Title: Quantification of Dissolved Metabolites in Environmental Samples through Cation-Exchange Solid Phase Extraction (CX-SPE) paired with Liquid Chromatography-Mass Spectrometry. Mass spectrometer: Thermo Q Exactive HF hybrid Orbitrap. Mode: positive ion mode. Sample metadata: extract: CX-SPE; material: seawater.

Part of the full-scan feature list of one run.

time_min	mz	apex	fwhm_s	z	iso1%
9.51	112.087	2.8e6	7	-	-
9.51	97.077	2.7e6	3	-	-
9.51	98.072	1.9e6	5	-	-
9.51	141.074	1.8e6	3	-	-
9.51	85.077	1.5e6	3	-	-
9.51	181.012	1.4e6	4	-	-
9.51	113.108	1.3e6	3	-	-
9.51	60.045	1.0e6	29	-	-
9.51	126.103	8.3e5	6	-	-
9.51	99.092	6.8e5	3	-	-
9.51	110.072	6.5e5	7	-	-
9.51	129.103	6.4e5	3	-	-
9.51	124.100	6.2e5	3	-	-
9.51	140.082	6.0e5	4	-	-
9.51	115.087	5.5e5	4	-	-
9.51	103.087	5.4e5	4	-	-
9.51	109.076	5.4e5	7	-	-
9.51	60.058	5.2e5	51	-	-
9.51	102.067	4.9e5	4	-	-
9.51	154.098	4.4e5	5	-	-
9.51	122.072	4.0e5	6	-	-
9.51	127.087	4.0e5	4	-	-
9.51	136.087	4.0e5	4	-	-
9.51	151.098	3.9e5	3	-	-
9.51	113.071	3.6e5	7	-	-
9.51	138.103	3.3e5	3	-	-
9.51	125.071	3.2e5	7	-	-
9.51	168.113	3.1e5	5	-	-
9.51	75.056	3.0e5	32	-	-
9.51	163.098	3.0e5	3	-	-
9.51	139.098	2.8e5	5	-	-
9.51	165.114	2.8e5	5	-	-
9.51	99.056	2.8e5	7	-	-
9.51	117.103	2.7e5	5	-	-
9.51	150.103	2.7e5	4	-	-
9.51	100.087	2.7e5	3	-	-
9.51	126.066	2.6e5	6	-	-
9.51	89.072	2.6e5	5	-	-
9.51	131.082	2.5e5	4	-	-
9.51	142.098	2.4e5	4	-	-
9.51	140.118	2.4e5	5	-	-
9.51	117.066	2.4e5	5	-	-
9.51	128.082	2.3e5	7	-	-
9.51	70.066	2.3e5	10	-	-
9.51	166.098	2.3e5	5	-	-
9.51	145.097	2.3e5	5	-	-
9.51	149.082	2.2e5	4	-	-
9.51	84.056	2.1e5	8	-	-
9.51	167.093	2.1e5	3	-	-
9.51	164.093	2.0e5	5	-	-
9.51	178.109	1.9e5	4	-	-
9.51	114.067	1.8e5	6	-	-
9.51	208.120	1.8e5	5	-	-
9.51	190.109	1.7e5	7	-	-
9.51	154.134	1.7e5	5	-	-
9.51	158.093	1.6e5	3	-	-
9.51	199.127	1.6e5	3	-	-
9.51	202.108	1.5e5	5	-	-
9.51	96.056	1.5e5	10	-	-
9.51	71.061	1.5e5	8	-	-
9.53	72.081	2.8e5	36	-	-
9.59	130.123	2.3e5	143	-	-
9.64	212.033	1.5e5	198	-	-
9.65	234.077	6.0e6	242	-	-
9.65	250.051	8.5e5	91	-	-
9.65	236.073	2.8e5	239	-	-
9.65	339.621	1.9e5	41	-	-
9.65	429.016	1.5e5	177	-	-
9.65	411.990	1.5e5	173	-	-
9.67	106.087	6.3e5	17	-	-
9.71	88.076	2.4e5	85	-	-
9.73	60.045	9.3e5	29	-	-
9.75	87.092	1.5e6	9	-	-
9.78	132.102	6.4e6	12	1	6
9.81	88.076	2.1e5	7	-	-
9.90	89.035	1.9e5	7	-	-
9.92	87.092	1.6e6	4	-	-
9.92	73.077	9.2e5	4	-	-
9.92	141.074	2.1e5	4	-	-
10.00	162.113	6.3e5	11	1	7
10.03	135.048	3.9e6	10	1	5
10.08	160.133	3.6e5	13	1	9
10.08	146.118	1.9e5	12	1	9
10.14	129.066	8.3e5	10	1	7
10.19	93.022	1.5e5	60	-	-
10.20	236.149	1.7e5	13	1	12
10.26	87.092	2.3e6	4	1	3
10.26	73.077	1.4e6	4	1	4
10.26	101.071	7.7e5	9	1	5
10.26	111.092	7.5e5	9	1	5
10.26	97.077	6.3e5	9	1	6
10.26	98.072	4.7e5	19	-	-
10.26	85.077	4.2e5	4	-	-
10.26	113.108	2.6e5	9	-	-
10.26	75.056	2.3e5	37	-	-
10.26	99.092	1.7e5	4	-	-
10.26	103.087	1.6e5	11	-	-
10.26	141.074	1.6e5	10	-	-
10.26	114.103	1.5e5	9	-	-
10.30	130.047	8.7e5	11	-	-
10.34	144.982	4.5e5	429	-	-
10.61	111.069	3.5e5	29	1	7
10.61	146.980	2.1e5	418	-	-
10.61	156.077	1.5e5	61	-	-
10.63	60.058	5.1e5	70	-	-
10.63	62.061	3.4e5	353	-	-
10.63	62.982	2.4e5	79	-	-
10.68	157.074	1.0e6	30	-	-
10.68	176.128	2.1e5	12	1	10
10.83	90.056	2.7e5	13	-	-
10.88	93.074	1.8e6	13	1	3
10.91	147.077	1.7e5	21	-	-
10.93	88.076	1.9e5	292	-	-
10.98	87.092	2.6e6	3	1	4
10.98	73.077	1.3e6	4	-	-
10.98	111.092	1.1e6	4	1	6
10.98	101.071	8.4e5	5	1	5
10.98	97.077	7.0e5	4	-	-
10.98	98.072	5.8e5	5	-	-
10.98	85.077	5.1e5	4	-	-
10.98	126.103	3.9e5	4	-	-
10.98	113.108	3.5e5	4	-	-
10.98	114.103	2.6e5	3	-	-
10.98	72.081	2.4e5	34	-	-
10.98	99.092	2.2e5	4	-	-
10.98	102.067	2.1e5	4	-	-
10.98	109.076	2.1e5	42	-	-
10.98	130.098	1.9e5	3	-	-
10.98	140.082	1.8e5	5	-	-
10.98	103.087	1.8e5	4	-	-
10.98	129.102	1.7e5	5	-	-
11.09	179.074	3.4e5	10	1	10
11.15	60.058	4.8e5	11	-	-
11.20	87.092	4.5e5	4	-	-
11.23	132.077	1.8e5	11	-	-
11.30	60.058	4.4e5	13	-	-
11.31	130.123	1.7e5	101	-	-
11.33	159.077	2.9e5	12	1	7
11.36	354.059	2.0e5	19	1	19
11.43	353.056	1.8e6	19	-	-
11.43	375.038	3.3e5	20	1	11
11.51	87.092	3.4e5	6	-	-
11.63	146.093	3.5e5	10	1	5
11.72	100.076	1.7e5	16	-	-
11.73	87.092	5.7e5	11	1	4
11.73	111.092	2.5e5	11	-	-
11.75	60.058	4.7e5	27	-	-
11.75	90.056	2.7e5	13	-	-
11.83	148.061	1.8e5	16	-	-
11.88	130.159	1.8e5	210	-	-
11.94	87.092	6.3e5	5	-	-
11.94	111.092	2.2e5	7	-	-
11.99	60.058	4.8e5	22	-	-
12.10	100.076	1.9e5	30	1	7
12.30	87.092	9.0e5	7	1	4
12.30	73.077	5.7e5	13	1	3
12.30	111.092	3.0e5	12	-	-
12.30	85.077	2.0e5	12	-	-
12.31	60.058	4.7e5	17	-	-
12.58	100.076	1.7e5	18	-	-
12.63	60.058	4.5e5	5	-	-
12.63	87.092	2.6e5	4	-	-
12.63	111.092	1.8e5	4	-	-
12.65	377.146	1.2e6	12	-	-
12.65	372.190	9.5e5	12	-	-
12.65	399.128	1.9e5	12	-	-
12.65	376.143	1.7e5	12	-	-
12.71	60.058	5.1e5	6	-	-
12.73	100.076	1.6e5	46	-	-
12.78	189.005	3.5e5	12	1	4
12.78	173.031	2.3e5	14	-	-
12.78	167.023	2.2e5	11	-	-
12.81	60.058	4.4e5	17	-	-
13.09	87.092	2.9e5	5	-	-
13.09	87.056	1.6e5	41	-	-
13.10	60.058	4.6e5	8	-	-
13.22	60.058	4.4e5	5	-	-
13.27	60.058	4.8e5	7	-	-
13.33	62.982	3.5e5	248	-	-
13.52	100.076	1.5e5	5	-	-
13.53	87.092	6.0e5	4	-	-
13.53	111.092	2.1e5	5	-	-
13.63	87.092	2.5e5	8	-	-
13.73	100.076	2.0e5	21	-	-
13.83	60.058	4.8e5	31	-	-
13.94	100.076	1.9e5	25	-	-
13.96	144.928	2.3e5	89	-	-
13.98	179.035	1.6e5	275	-	-
14.09	168.946	1.9e5	88	-	-
14.11	128.954	2.3e6	92	-	-
14.12	87.092	1.5e5	7	-	-
14.15	234.918	2.6e5	86	-	-
14.30	308.939	1.5e5	18	1	8
14.35	319.107	1.2e6	15	1	11
14.35	246.965	8.1e5	17	1	7
14.35	470.941	3.4e5	14	1	18
14.35	268.947	2.7e5	18	-	-
14.37	287.991	3.5e5	17	1	11
14.37	62.061	2.8e5	204	-	-
14.38	87.092	1.4e6	4	-	-
